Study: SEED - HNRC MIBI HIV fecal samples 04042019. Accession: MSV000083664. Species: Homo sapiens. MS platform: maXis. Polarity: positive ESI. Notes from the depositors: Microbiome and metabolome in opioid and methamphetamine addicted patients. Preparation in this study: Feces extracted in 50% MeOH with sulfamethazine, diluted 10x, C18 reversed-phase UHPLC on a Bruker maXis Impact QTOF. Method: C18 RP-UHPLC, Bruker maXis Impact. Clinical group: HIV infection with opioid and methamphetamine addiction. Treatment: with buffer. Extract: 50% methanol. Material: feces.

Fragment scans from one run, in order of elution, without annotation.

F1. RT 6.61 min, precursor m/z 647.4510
87.0459 / 71; 89.0617 / 491; 121.0673 / 341; 131.0730 / 57; 133.0887 / 767; 147.0837 / 279; 149.0992 / 124; 163.1152 / 63; 165.0945 / 322; 177.1164 / 276; 191.1105 / 65; 209.1216 / 99; 233.1955 / 999; 234.1985 / 179; 259.2114 / 86; 277.2225 / 949; 278.2260 / 207; 321.2492 / 80

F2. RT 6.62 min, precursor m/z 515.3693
89.0617 / 372; 93.0718 / 48; 121.0673 / 642; 122.0706 / 57; 133.0887 / 452; 135.0833 / 57; 147.0837 / 285; 149.0990 / 103; 163.1154 / 59; 165.0945 / 433; 166.0978 / 50; 177.1175 / 124; 209.1218 / 124; 233.1953 / 999; 234.1985 / 178; 277.2225 / 620; 278.2256 / 141; 403.2419 / 62

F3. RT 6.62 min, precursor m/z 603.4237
87.0461 / 56; 89.0617 / 452; 121.0672 / 386; 133.0887 / 690; 135.0836 / 48; 147.0836 / 282; 149.0992 / 113; 163.1154 / 62; 165.0945 / 349; 177.1164 / 229; 191.1108 / 47; 209.1216 / 110; 233.1951 / 999; 234.1985 / 181; 259.2114 / 67; 277.2225 / 887; 278.2258 / 192; 321.2496 / 60

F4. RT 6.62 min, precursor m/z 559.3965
89.0616 / 424; 121.0673 / 480; 122.0705 / 47; 133.0886 / 553; 134.0922 / 41; 135.0833 / 46; 147.0835 / 287; 149.0991 / 122; 163.1153 / 58; 165.0946 / 378; 166.0980 / 49; 177.1167 / 183; 209.1217 / 105; 233.1953 / 999; 234.1984 / 185; 259.2114 / 50; 277.2226 / 775; 278.2259 / 175

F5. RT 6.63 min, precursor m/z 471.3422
89.0617 / 420; 93.0719 / 82; 121.0672 / 959; 122.0708 / 81; 133.0888 / 400; 135.0831 / 69; 147.0838 / 329; 149.0993 / 105; 150.0708 / 56; 163.1155 / 76; 165.0944 / 535; 177.1188 / 111; 209.1211 / 139; 233.1952 / 999; 234.1989 / 186; 277.2224 / 526; 278.2257 / 113; 359.2136 / 118

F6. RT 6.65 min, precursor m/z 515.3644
89.0607 / 372; 93.0706 / 46; 121.0659 / 623; 122.0694 / 57; 133.0873 / 487; 135.0821 / 62; 147.0822 / 317; 149.0977 / 85; 163.1138 / 60; 165.0930 / 448; 166.0963 / 56; 177.1152 / 136; 209.1198 / 145; 233.1932 / 999; 234.1965 / 184; 277.2201 / 647; 278.2236 / 139; 403.2360 / 59

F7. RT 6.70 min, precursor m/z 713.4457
713.4460 / 999

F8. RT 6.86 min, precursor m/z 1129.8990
149.1320 / 30; 163.1478 / 24; 169.1221 / 26; 177.1637 / 25; 191.1794 / 22; 195.1381 / 34; 209.1539 / 23; 223.1691 / 27; 245.2269 / 27; 249.1851 / 29; 263.2006 / 29; 323.2737 / 49; 341.2843 / 141; 342.2876 / 35; 359.2947 / 999; 360.2979 / 265; 361.3017 / 33

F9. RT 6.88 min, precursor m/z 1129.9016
149.1327 / 35; 163.1481 / 29; 169.1217 / 27; 177.1633 / 31; 195.1378 / 47; 209.1541 / 32; 223.1700 / 28; 237.1849 / 28; 245.2274 / 26; 249.1840 / 33; 263.2010 / 38; 323.2733 / 50; 341.2840 / 151; 342.2873 / 43; 359.2943 / 999; 360.2981 / 261; 361.3007 / 29

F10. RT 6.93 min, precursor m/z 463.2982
89.0578 / 10; 127.0377 / 10; 156.0761 / 11; 243.1190 / 15; 337.1645 / 21; 383.1111 / 17; 397.2422 / 35; 398.2466 / 16; 415.2498 / 37; 416.2434 / 12; 419.2556 / 58; 420.2486 / 13; 421.2739 / 31; 433.2618 / 20; 451.2285 / 11; 451.2654 / 16; 460.2761 / 14; 463.3030 / 999

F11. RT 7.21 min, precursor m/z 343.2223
341.2690 / 114; 343.2214 / 999

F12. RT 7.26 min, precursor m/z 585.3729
133.0860 / 107; 144.0769 / 48; 166.0912 / 30; 177.1084 / 27; 543.3304 / 36; 558.0133 / 45; 561.3450 / 95; 562.3604 / 29; 579.3587 / 35; 582.3623 / 87; 585.3715 / 999

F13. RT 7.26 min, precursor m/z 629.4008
133.0843 / 87; 144.0747 / 48; 177.1123 / 48; 419.2504 / 67; 585.3719 / 86; 585.8674 / 73; 626.3971 / 130; 627.3982 / 42; 629.3978 / 999

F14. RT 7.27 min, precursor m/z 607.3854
89.0594 / 24; 133.0870 / 41; 142.9508 / 24; 420.2536 / 35; 563.8697 / 28; 607.3826 / 999

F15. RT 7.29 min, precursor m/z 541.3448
89.0582 / 42; 133.0847 / 54; 144.0758 / 23; 166.0877 / 19; 177.1130 / 29; 405.1976 / 16; 481.3654 / 41; 482.3667 / 26; 538.3445 / 21; 538.8365 / 26; 539.3494 / 31; 541.3454 / 999

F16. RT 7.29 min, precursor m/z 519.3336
89.0599 / 48; 128.9535 / 30; 133.0836 / 27; 144.0747 / 21; 177.1115 / 33; 188.1006 / 26; 343.2243 / 23; 481.3597 / 106; 482.3702 / 43; 516.8179 / 20; 519.3312 / 999

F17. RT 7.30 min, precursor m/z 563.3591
128.9504 / 31; 133.0869 / 38; 519.3334 / 42; 519.8376 / 49; 520.3307 / 44; 563.3561 / 999

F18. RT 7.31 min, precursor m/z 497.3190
89.0585 / 25; 128.9544 / 38; 133.0862 / 34; 395.2284 / 25; 494.3214 / 34; 495.3201 / 27; 497.3203 / 999

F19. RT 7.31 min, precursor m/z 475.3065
89.0597 / 107; 102.0678 / 93; 133.0859 / 106; 144.0799 / 108; 472.2946 / 99; 475.3075 / 999

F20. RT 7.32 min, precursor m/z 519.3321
80.9481 / 62; 133.0855 / 93; 164.9289 / 44; 165.0918 / 48; 343.2202 / 63; 481.3662 / 68; 482.3863 / 44; 517.3265 / 47; 519.3310 / 999

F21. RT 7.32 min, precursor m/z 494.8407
89.0609 / 143; 133.0853 / 329; 177.1112 / 135; 493.3159 / 999

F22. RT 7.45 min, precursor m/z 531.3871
293.1846 / 40; 531.3865 / 999

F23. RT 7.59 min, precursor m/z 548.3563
128.9514 / 57; 133.0851 / 80; 317.1814 / 111; 335.1858 / 44; 548.3520 / 999

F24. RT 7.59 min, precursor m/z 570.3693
144.0762 / 76; 177.1134 / 52; 570.3686 / 999

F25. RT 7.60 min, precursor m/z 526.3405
128.9515 / 51; 523.3188 / 42; 526.3385 / 999

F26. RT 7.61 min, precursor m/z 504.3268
277.1022 / 55; 501.3597 / 83; 504.3265 / 999

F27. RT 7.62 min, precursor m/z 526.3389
525.2968 / 53; 526.3387 / 999; 526.8386 / 549

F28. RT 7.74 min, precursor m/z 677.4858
89.0599 / 106; 133.0856 / 108; 134.0888 / 63; 175.1325 / 48; 177.1104 / 78; 677.4797 / 999

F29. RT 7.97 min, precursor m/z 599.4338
319.1948 / 999; 320.1974 / 218; 321.1958 / 22; 337.2054 / 667; 338.2079 / 130; 355.2224 / 22; 356.2225 / 24

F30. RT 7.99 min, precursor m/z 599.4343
319.1939 / 999; 320.1985 / 170; 321.1994 / 29; 323.1893 / 42; 325.2106 / 50; 337.2051 / 419; 338.2109 / 98; 355.2166 / 29

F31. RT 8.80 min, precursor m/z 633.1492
207.0309 / 33; 223.0634 / 56; 225.0617 / 43; 266.9987 / 51; 268.9960 / 45; 281.0575 / 27; 283.0506 / 30; 287.0056 / 45; 299.0661 / 32; 301.0628 / 32; 329.2441 / 34; 343.0203 / 36; 355.0676 / 56; 356.0718 / 69; 357.0675 / 134; 358.0687 / 52; 373.1031 / 43; 633.1478 / 999

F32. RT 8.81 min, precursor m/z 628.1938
73.0484 / 88; 207.0310 / 141; 223.0636 / 564; 224.0642 / 80; 225.0428 / 159; 266.9979 / 305; 267.9990 / 102; 281.0500 / 373; 283.0477 / 78; 285.0124 / 159; 299.0618 / 191; 341.0170 / 167; 355.0707 / 999; 356.0702 / 413; 357.0683 / 144; 359.0285 / 99; 371.1003 / 183; 625.3910 / 125

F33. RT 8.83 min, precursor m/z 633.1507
207.0288 / 29; 223.0633 / 77; 225.0599 / 50; 227.0424 / 26; 267.0028 / 28; 268.0018 / 27; 282.0508 / 28; 283.0481 / 35; 285.0114 / 25; 287.0097 / 48; 299.0735 / 22; 343.0184 / 23; 355.0706 / 78; 356.0696 / 48; 357.0698 / 140; 358.0708 / 38; 361.0318 / 22; 633.1511 / 999

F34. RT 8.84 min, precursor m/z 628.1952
73.0467 / 107; 223.0627 / 411; 225.0421 / 175; 266.9990 / 235; 281.0512 / 365; 282.0530 / 98; 285.0094 / 120; 297.0811 / 95; 299.0632 / 251; 341.0199 / 190; 355.0697 / 999; 356.0710 / 340; 357.0658 / 118; 359.0318 / 108; 371.1015 / 197; 373.0977 / 90; 625.3950 / 474; 626.3969 / 194

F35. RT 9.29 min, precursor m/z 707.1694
73.0493 / 15; 138.9064 / 15; 184.8880 / 13; 216.9221 / 23; 223.0607 / 24; 266.9960 / 19; 268.0038 / 13; 268.9963 / 21; 283.0497 / 29; 301.0547 / 28; 342.0155 / 15; 346.7857 / 20; 355.0731 / 23; 356.0729 / 21; 357.0711 / 53; 360.0348 / 17; 361.0269 / 21; 707.1673 / 999

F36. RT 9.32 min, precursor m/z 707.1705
117.0906 / 38; 128.9543 / 31; 149.0463 / 31; 285.0045 / 27; 343.0154 / 55; 355.0658 / 60; 356.0670 / 30; 357.0719 / 66; 707.1671 / 999

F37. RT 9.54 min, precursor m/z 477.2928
121.0143 / 50; 184.8892 / 147; 253.0431 / 999; 254.0440 / 106; 309.1059 / 616; 310.1118 / 109; 365.1696 / 367; 461.2628 / 64; 474.4003 / 58

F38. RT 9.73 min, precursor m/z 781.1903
216.9262 / 17; 223.0598 / 25; 225.0618 / 16; 286.0135 / 16; 299.0628 / 30; 301.0586 / 16; 341.0170 / 20; 342.7755 / 30; 343.0242 / 16; 355.0678 / 37; 356.0744 / 43; 357.0677 / 67; 358.0710 / 20; 361.0241 / 36; 372.0936 / 22; 431.0832 / 45; 779.5190 / 20; 781.1873 / 999

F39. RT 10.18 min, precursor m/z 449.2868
80.9486 / 123; 90.9761 / 57; 198.8670 / 56; 242.8512 / 82; 447.2950 / 54; 449.2874 / 999

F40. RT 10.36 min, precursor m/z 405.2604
80.9480 / 43; 90.9777 / 47; 184.8892 / 79; 228.7365 / 58; 405.2630 / 999

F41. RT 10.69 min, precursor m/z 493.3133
80.9480 / 139; 90.9794 / 50; 96.9237 / 43; 135.0011 / 58; 318.7898 / 42; 491.2891 / 43; 493.3145 / 999

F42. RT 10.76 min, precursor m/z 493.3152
90.9787 / 65; 132.9876 / 55; 158.9630 / 59; 184.8894 / 59; 408.7878 / 55; 493.3152 / 999

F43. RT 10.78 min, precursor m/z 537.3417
80.9469 / 68; 90.9785 / 52; 216.9226 / 74; 282.2805 / 256; 299.3021 / 105; 453.7869 / 54; 537.3376 / 999

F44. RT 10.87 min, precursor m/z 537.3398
80.9465 / 37; 90.9771 / 57; 282.2781 / 174; 300.3140 / 64; 499.2727 / 61; 537.3409 / 999

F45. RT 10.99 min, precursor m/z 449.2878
128.9528 / 54; 184.9840 / 61; 449.2895 / 999

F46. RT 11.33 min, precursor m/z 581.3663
90.9798 / 56; 216.9254 / 80; 282.2834 / 108; 299.3049 / 70; 579.4948 / 44; 581.3689 / 999

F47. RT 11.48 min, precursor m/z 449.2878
80.9476 / 56; 90.9756 / 58; 184.8859 / 70; 216.9250 / 51; 449.2878 / 999

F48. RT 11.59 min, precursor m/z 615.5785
615.5809 / 999
